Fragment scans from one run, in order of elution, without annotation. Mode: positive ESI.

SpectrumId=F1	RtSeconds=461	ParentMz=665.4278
n,m/e,relative abundance
1,97.065,6.4
2,99.088,8.1
3,101.058,8.3
4,145.124,8.8
5,161.128,7.1
6,163.118,6.9
7,211.092,7.2
8,226.787,6.7
9,232.177,8.1
10,243.120,7.8
11,249.109,6.7
12,289.238,9.4
13,351.197,9.2
14,371.244,6.7
15,393.213,6.3
16,433.361,8.9
17,435.194,6.3
18,443.246,7.4
19,455.329,7.5
20,663.429,7.7
21,663.485,11.7
22,665.429,100.0
END

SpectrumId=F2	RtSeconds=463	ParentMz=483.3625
n,m/e,relative abundance
1,95.083,2.6
2,97.101,10.6
3,123.093,2.8
4,125.094,12.0
5,127.147,2.9
6,143.076,3.3
7,161.135,2.0
8,171.102,6.2
9,189.114,9.5
10,225.041,2.3
11,227.122,4.7
12,237.219,2.3
13,239.237,2.2
14,253.120,2.3
15,282.272,2.7
16,300.249,2.5
17,307.177,3.0
18,353.189,2.1
19,428.369,2.4
20,449.356,2.0
21,467.367,2.3
22,483.368,100.0
END

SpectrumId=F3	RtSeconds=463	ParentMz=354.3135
n,m/e,relative abundance
1,95.013,5.3
2,97.049,6.4
3,99.065,14.4
4,103.056,5.3
5,113.078,6.5
6,113.134,6.2
7,117.069,4.6
8,121.069,4.7
9,153.153,4.6
10,165.047,5.3
11,179.140,5.3
12,207.176,5.0
13,233.221,4.6
14,289.254,6.7
15,313.298,14.0
16,329.280,4.7
17,331.303,100.0
18,332.314,11.2
19,333.309,9.0
20,339.207,5.0
21,349.326,4.6
22,354.316,84.0
END

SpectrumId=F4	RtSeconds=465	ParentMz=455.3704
n,m/e,relative abundance
1,95.083,14.8
2,119.082,20.5
3,139.117,28.6
4,167.115,13.5
5,172.070,18.9
6,183.119,23.2
7,187.151,20.5
8,199.134,24.2
9,201.158,12.5
10,203.183,13.1
11,231.089,21.2
12,263.205,23.2
13,287.188,12.1
14,297.250,12.5
15,305.206,17.2
16,311.287,24.2
17,328.247,14.8
18,336.249,15.8
19,430.286,15.5
20,438.377,17.8
21,453.337,14.8
22,455.370,100.0
END

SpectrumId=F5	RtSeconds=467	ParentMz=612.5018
n,m/e,relative abundance
1,119.082,12.3
2,121.104,13.5
3,171.009,19.6
4,177.116,16.0
5,181.118,13.9
6,196.867,12.6
7,219.175,13.2
8,228.179,12.1
9,231.170,13.7
10,283.266,23.5
11,290.195,12.6
12,304.192,12.6
13,319.241,13.0
14,339.273,12.6
15,367.136,13.9
16,425.331,12.3
17,440.303,16.7
18,455.377,13.5
19,521.470,12.3
20,595.485,21.0
21,596.483,12.3
22,612.495,100.0
END

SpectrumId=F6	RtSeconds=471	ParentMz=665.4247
n,m/e,relative abundance
1,133.106,3.7
2,155.020,3.9
3,162.132,3.6
4,171.107,4.3
5,197.084,3.5
6,214.116,4.2
7,253.163,3.7
8,253.188,4.9
9,265.154,3.7
10,267.209,4.8
11,279.203,4.7
12,409.181,4.2
13,461.338,3.8
14,477.311,4.2
15,491.333,3.6
16,506.362,6.8
17,649.414,4.0
18,651.472,3.7
19,662.464,6.3
20,663.429,7.7
21,663.480,7.0
22,665.424,100.0
END

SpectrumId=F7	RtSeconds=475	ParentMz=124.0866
n,m/e,relative abundance
1,83.063,3.6
2,124.088,100.0
END

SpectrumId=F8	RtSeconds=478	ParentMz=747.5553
n,m/e,relative abundance
1,89.057,2.1
2,142.132,1.7
3,227.135,2.4
4,233.175,1.6
5,250.199,1.5
6,253.195,1.6
7,257.217,1.8
8,261.040,1.7
9,291.207,1.5
10,294.172,1.8
11,377.209,1.5
12,419.114,1.7
13,429.377,1.6
14,444.359,2.0
15,536.331,1.5
16,715.613,1.8
17,744.454,1.9
18,744.609,3.2
19,745.388,1.6
20,745.451,2.4
21,745.498,6.0
22,747.556,100.0
END

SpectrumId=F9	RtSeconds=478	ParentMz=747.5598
n,m/e,relative abundance
1,175.122,2.6
2,203.112,1.6
3,255.155,1.7
4,267.126,1.9
5,293.211,1.4
6,303.120,1.9
7,373.251,1.5
8,395.300,1.7
9,413.172,2.0
10,423.119,1.5
11,448.265,1.6
12,465.324,1.8
13,494.257,1.7
14,561.380,1.9
15,726.601,2.0
16,728.595,1.6
17,743.393,1.5
18,744.546,1.8
19,745.387,2.2
20,745.474,4.0
21,745.516,6.0
22,747.559,100.0
END

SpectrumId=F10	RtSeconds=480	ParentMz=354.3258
n,m/e,relative abundance
1,97.046,11.4
2,99.064,15.5
3,101.042,10.2
4,117.073,13.4
5,125.131,5.4
6,129.071,4.9
7,135.082,5.0
8,147.084,11.2
9,153.162,5.8
10,155.120,5.1
11,173.130,5.2
12,194.022,7.3
13,229.193,4.9
14,285.271,5.0
15,289.260,8.2
16,293.166,6.6
17,295.279,9.0
18,313.291,21.2
19,331.304,100.0
20,332.301,38.4
21,349.312,15.5
22,350.307,9.9
END

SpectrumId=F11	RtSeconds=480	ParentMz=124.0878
n,m/e,relative abundance
1,123.091,5.0
2,124.036,14.0
3,124.087,100.0
END

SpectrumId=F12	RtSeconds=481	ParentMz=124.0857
n,m/e,relative abundance
1,84.046,4.8
2,124.087,100.0
END

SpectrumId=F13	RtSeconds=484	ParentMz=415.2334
n,m/e,relative abundance
1,81.073,23.6
2,97.068,27.8
3,125.094,13.9
4,189.115,46.8
5,207.123,24.1
6,249.259,19.9
7,309.317,16.2
8,372.329,13.0
9,377.289,18.5
10,394.339,27.8
11,397.349,15.7
12,413.224,14.8
13,415.228,100.0
END

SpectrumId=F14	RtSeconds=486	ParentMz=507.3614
n,m/e,relative abundance
1,97.063,4.0
2,123.117,5.2
3,163.115,3.2
4,165.098,3.4
5,166.058,4.2
6,174.062,3.8
7,189.090,2.9
8,189.165,3.2
9,231.970,3.5
10,237.144,3.2
11,252.124,2.9
12,267.256,4.4
13,311.294,3.6
14,321.199,3.2
15,355.133,3.4
16,390.227,3.1
17,483.190,4.4
18,487.301,4.2
19,489.361,3.5
20,492.362,3.2
21,505.402,4.8
22,507.366,100.0
END

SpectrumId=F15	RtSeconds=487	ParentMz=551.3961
n,m/e,relative abundance
1,115.110,10.4
2,117.090,9.7
3,125.138,4.3
4,133.084,7.4
5,155.181,4.0
6,173.155,15.3
7,177.114,8.2
8,185.127,4.5
9,214.156,4.2
10,231.201,5.5
11,249.206,4.4
12,264.142,3.9
13,267.120,3.6
14,272.697,4.6
15,341.333,4.6
16,406.743,3.7
17,419.227,4.9
18,449.326,3.8
19,525.285,3.6
20,543.894,4.9
21,549.380,12.1
22,551.391,100.0
END

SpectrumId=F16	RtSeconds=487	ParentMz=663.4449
n,m/e,relative abundance
1,191.185,5.4
2,209.076,21.2
3,223.127,5.4
4,227.118,6.1
5,231.139,4.8
6,231.156,4.8
7,257.226,4.8
8,313.294,6.2
9,392.323,4.5
10,407.214,12.2
11,455.370,9.0
12,477.362,16.1
13,483.372,6.9
14,505.335,7.4
15,506.356,5.5
16,598.992,5.5
17,609.388,4.4
18,625.489,6.2
19,643.596,11.9
20,660.489,4.4
21,661.454,10.6
22,663.445,100.0
END

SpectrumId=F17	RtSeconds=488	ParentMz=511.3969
n,m/e,relative abundance
1,89.062,18.6
2,97.101,19.3
3,102.068,17.8
4,107.053,13.7
5,117.066,13.9
6,119.083,14.2
7,123.071,16.6
8,133.084,23.7
9,149.091,19.3
10,171.101,14.7
11,189.108,30.3
12,209.120,14.9
13,255.164,15.2
14,267.117,15.6
15,331.202,17.6
16,341.340,17.1
17,411.276,15.2
18,497.339,16.6
19,508.368,21.3
20,509.316,18.6
21,509.363,24.0
22,511.398,100.0
END

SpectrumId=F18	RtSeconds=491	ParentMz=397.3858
n,m/e,relative abundance
1,111.114,60.0
2,120.086,94.1
3,122.100,64.7
4,157.085,63.5
5,162.133,75.3
6,166.105,88.2
7,175.146,85.9
8,193.185,77.6
9,201.168,83.5
10,203.182,83.5
11,215.186,84.7
12,232.207,75.3
13,244.213,81.2
14,253.091,65.8
15,261.248,63.5
16,273.268,75.3
17,285.262,69.4
18,302.303,65.8
19,354.287,100.0
20,395.174,68.2
21,395.209,63.5
22,395.375,69.4
END

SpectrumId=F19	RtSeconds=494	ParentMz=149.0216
n,m/e,relative abundance
1,120.301,3.7
2,149.023,100.0
END

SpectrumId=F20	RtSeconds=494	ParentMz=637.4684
n,m/e,relative abundance
1,187.156,5.7
2,211.104,9.6
3,227.133,6.8
4,247.184,5.3
5,249.106,5.0
6,291.156,5.3
7,291.198,7.1
8,293.167,8.5
9,294.202,4.8
10,295.195,6.4
11,311.288,7.4
12,341.317,4.9
13,393.362,6.6
14,456.373,5.5
15,477.358,7.0
16,478.351,5.5
17,497.402,5.4
18,523.384,4.8
19,634.403,8.4
20,634.467,6.1
21,635.437,7.6
22,637.467,100.0
END

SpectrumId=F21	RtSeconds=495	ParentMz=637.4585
n,m/e,relative abundance
1,119.085,12.0
2,130.060,8.6
3,177.129,10.1
4,195.178,7.8
5,207.139,9.5
6,209.109,8.8
7,247.004,9.4
8,306.136,8.8
9,313.273,7.9
10,326.309,11.0
11,341.263,8.5
12,381.220,13.0
13,385.216,12.0
14,428.146,7.5
15,430.364,7.8
16,437.131,10.0
17,477.349,9.4
18,617.433,10.0
19,634.443,7.9
20,635.429,16.8
21,635.518,7.9
22,637.462,100.0
END

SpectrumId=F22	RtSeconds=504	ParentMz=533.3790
n,m/e,relative abundance
1,101.069,2.6
2,117.098,5.1
3,142.086,3.0
4,145.130,3.0
5,149.054,2.7
6,151.110,4.4
7,189.107,2.2
8,215.111,3.2
9,217.136,2.5
10,219.102,2.6
11,238.114,2.5
12,261.175,2.5
13,297.283,2.4
14,413.366,3.8
15,447.278,0.6
16,486.341,2.3
17,516.456,1.3
18,529.392,0.6
19,530.400,2.6
20,531.281,2.5
21,533.380,100.0
END

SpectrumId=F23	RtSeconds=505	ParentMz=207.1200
n,m/e,relative abundance
1,148.078,11.9
2,150.064,32.4
3,165.112,84.7
4,165.184,4.3
5,166.097,32.9
6,166.116,30.8
7,166.979,7.8
8,207.123,100.0
END

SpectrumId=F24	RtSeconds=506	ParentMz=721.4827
n,m/e,relative abundance
1,99.040,3.9
2,99.080,4.7
3,184.071,3.9
4,193.098,5.1
5,221.146,4.0
6,227.104,5.7
7,227.127,4.5
8,228.128,4.2
9,266.101,3.8
10,285.165,6.5
11,340.089,4.6
12,343.270,3.9
13,379.304,4.1
14,425.246,3.9
15,533.388,16.5
16,534.388,3.8
17,553.276,5.0
18,599.186,4.3
19,619.488,5.3
20,641.208,3.8
21,719.507,12.0
22,721.488,100.0
END

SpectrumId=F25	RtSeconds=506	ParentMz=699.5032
n,m/e,relative abundance
1,97.065,11.7
2,125.101,16.5
3,171.104,19.5
4,175.101,11.4
5,179.122,12.0
6,183.118,10.1
7,189.109,34.5
8,190.118,10.2
9,227.129,100.0
10,228.132,22.9
11,245.142,12.9
12,249.113,10.4
13,341.301,12.5
14,387.245,10.2
15,397.224,79.9
16,414.334,10.6
17,415.237,59.1
18,416.238,20.1
19,431.281,20.1
20,511.398,62.2
21,681.485,27.9
22,682.495,23.4
END

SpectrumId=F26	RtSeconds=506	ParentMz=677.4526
n,m/e,relative abundance
1,123.087,69.7
2,143.101,50.0
3,157.113,63.4
4,162.098,46.4
5,167.083,48.2
6,211.093,93.8
7,233.139,72.3
8,246.171,47.3
9,272.242,48.2
10,299.186,55.4
11,307.215,67.0
12,372.298,50.0
13,388.303,54.5
14,401.161,45.5
15,407.255,47.3
16,421.222,100.0
17,489.356,45.5
18,503.371,51.8
19,520.363,67.9
20,521.396,73.2
21,675.413,47.3
22,675.485,100.0
END

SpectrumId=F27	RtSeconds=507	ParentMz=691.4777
n,m/e,relative abundance
1,96.052,5.4
2,183.137,4.7
3,209.113,10.4
4,232.072,4.1
5,235.124,3.9
6,261.062,4.3
7,345.211,4.4
8,397.252,4.5
9,423.237,6.1
10,435.227,5.2
11,437.221,6.4
12,455.283,3.9
13,459.399,3.9
14,483.364,8.5
15,505.343,8.1
16,541.396,4.8
17,587.383,6.9
18,687.648,4.7
19,688.490,6.6
20,689.414,6.3
21,689.494,24.3
22,691.479,100.0
END

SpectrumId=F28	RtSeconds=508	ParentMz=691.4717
n,m/e,relative abundance
1,93.069,5.3
2,171.116,5.7
3,179.078,5.8
4,210.091,6.0
5,243.233,8.1
6,244.214,7.1
7,245.147,6.3
8,267.117,5.7
9,276.123,5.8
10,303.186,5.2
11,309.205,5.6
12,435.228,7.9
13,436.246,6.1
14,463.339,5.3
15,489.346,7.0
16,506.354,5.7
17,507.352,6.2
18,630.531,5.8
19,647.477,5.2
20,689.465,21.6
21,689.520,7.4
22,691.475,100.0
END

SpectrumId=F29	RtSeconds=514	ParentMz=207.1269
n,m/e,relative abundance
1,125.067,1.4
2,146.052,4.0
3,148.092,4.2
4,149.092,3.1
5,150.069,3.6
6,163.094,4.0
7,165.111,25.3
8,166.099,12.9
9,207.124,100.0
END

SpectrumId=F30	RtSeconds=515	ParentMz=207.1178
n,m/e,relative abundance
1,95.047,53.3
2,124.091,100.0
3,137.083,53.3
4,146.058,36.2
5,165.111,41.0
6,166.091,73.3
7,191.113,39.0
END

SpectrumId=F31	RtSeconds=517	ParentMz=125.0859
n,m/e,relative abundance
1,123.968,0.7
2,124.036,3.5
3,124.087,100.0
4,124.853,0.9
5,125.043,1.0
6,125.085,27.1
END

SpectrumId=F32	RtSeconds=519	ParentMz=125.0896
n,m/e,relative abundance
1,83.082,2.9
2,97.075,4.1
3,125.086,100.0
END

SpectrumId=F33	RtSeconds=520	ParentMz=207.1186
n,m/e,relative abundance
1,125.068,17.4
2,131.044,19.6
3,164.143,16.9
4,165.111,100.0
5,166.101,20.2
6,168.074,4.7
7,190.147,9.9
END

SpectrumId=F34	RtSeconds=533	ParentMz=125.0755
n,m/e,relative abundance
1,84.044,100.0
2,107.056,60.6
3,109.035,80.3
END

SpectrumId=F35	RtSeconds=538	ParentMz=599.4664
n,m/e,relative abundance
1,317.171,11.5
2,411.361,100.0
3,412.366,27.2
END

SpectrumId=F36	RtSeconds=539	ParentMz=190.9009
n,m/e,relative abundance
1,130.020,100.0
2,131.156,25.4
3,189.131,66.2
4,190.899,76.0
END

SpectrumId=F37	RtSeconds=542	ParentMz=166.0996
n,m/e,relative abundance
1,124.085,11.5
2,125.066,2.3
3,125.087,3.4
4,148.084,1.1
5,149.075,1.4
6,150.068,2.2
7,166.097,100.0
END

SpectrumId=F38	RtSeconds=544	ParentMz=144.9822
n,m/e,relative abundance
1,85.043,5.4
2,103.954,14.4
3,104.046,28.0
4,121.964,100.0
5,129.030,8.8
6,144.981,91.0
END

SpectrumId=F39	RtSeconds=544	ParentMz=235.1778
n,m/e,relative abundance
1,82.944,5.9
2,86.093,13.6
3,110.063,12.1
4,177.100,11.5
5,209.980,17.0
6,235.180,100.0
END

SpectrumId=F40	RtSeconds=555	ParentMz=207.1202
n,m/e,relative abundance
1,124.084,6.1
2,148.092,6.9
3,164.122,5.6
4,165.111,57.8
5,166.093,17.6
6,166.118,6.8
7,207.124,100.0
END

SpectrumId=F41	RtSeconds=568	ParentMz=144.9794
n,m/e,relative abundance
1,85.037,10.4
2,103.956,14.8
3,104.046,62.9
4,121.967,100.0
5,123.962,7.8
6,131.959,5.4
7,144.980,50.8
END

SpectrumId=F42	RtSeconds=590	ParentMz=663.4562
n,m/e,relative abundance
1,131.068,7.4
2,251.047,6.5
3,281.172,5.8
4,286.990,11.5
5,327.079,36.9
6,383.140,64.7
7,384.147,21.2
8,437.401,7.3
9,439.204,69.5
10,440.201,16.3
11,475.049,6.1
12,486.070,8.0
13,495.266,88.5
14,496.263,31.7
15,497.280,6.2
16,551.333,100.0
17,552.333,33.7
18,554.339,8.5
19,607.389,24.7
20,608.402,11.5
21,661.564,7.8
22,663.460,99.3
END

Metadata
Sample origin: Homo sapiens
MS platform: maXis
Preparation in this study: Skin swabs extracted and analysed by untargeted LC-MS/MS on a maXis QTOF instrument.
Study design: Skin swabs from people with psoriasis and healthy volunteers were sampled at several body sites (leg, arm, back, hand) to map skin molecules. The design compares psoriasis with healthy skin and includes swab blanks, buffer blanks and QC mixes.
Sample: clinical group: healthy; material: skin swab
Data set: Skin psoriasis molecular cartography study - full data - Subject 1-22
